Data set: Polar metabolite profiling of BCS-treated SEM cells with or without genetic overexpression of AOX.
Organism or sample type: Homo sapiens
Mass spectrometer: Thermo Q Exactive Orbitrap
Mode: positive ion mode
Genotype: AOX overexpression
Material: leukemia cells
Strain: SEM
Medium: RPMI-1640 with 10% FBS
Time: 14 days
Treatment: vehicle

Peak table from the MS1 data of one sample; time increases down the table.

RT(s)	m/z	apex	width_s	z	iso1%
370	270.115	5.1e4	9	-	-
370	103.955	4.8e4	62	-	-
370	832.234	4.7e4	25	-	-
370	198.112	4.2e4	15	-	-
371	194.084	1.4e5	37	-	-
371	342.058	6.7e4	33	-	-
371	338.087	6.2e4	28	-	-
371	261.242	5.7e4	73	-	-
371	94.065	4.8e4	65	-	-
371	384.293	4.3e4	66	-	-
371	165.091	4.3e4	42	-	-
373	198.148	7.5e4	58	-	-
373	115.075	7.1e4	96	-	-
373	237.195	5.5e4	57	-	-
373	722.503	5.0e4	12	-	-
373	162.008	4.8e4	9	-	-
373	283.189	4.2e4	15	-	-
373	219.174	4.0e4	18	-	-
373	582.022	4.0e4	9	-	-
373	343.293	3.9e4	10	-	-
374	157.170	1.4e5	42	-	-
374	208.169	6.0e4	64	-	-
374	396.965	6.0e4	9	-	-
374	164.091	5.9e4	9	-	-
374	155.081	5.5e4	24	-	-
374	83.085	5.1e4	70	-	-
374	310.221	4.7e4	22	-	-
374	120.061	4.4e4	12	-	-
376	90.055	2.7e5	25	-	-
376	145.072	5.7e4	10	-	-
376	162.112	4.7e4	13	-	-
376	112.075	3.8e4	13	-	-
377	138.076	3.5e5	27	-	-
377	72.044	1.8e5	43	-	-
377	239.086	7.7e4	19	-	-
377	400.241	4.9e4	50	-	-
377	383.215	4.8e4	40	-	-
377	147.076	4.8e4	42	-	-
379	84.044	3.1e5	34	-	-
379	138.054	1.0e5	9	-	-
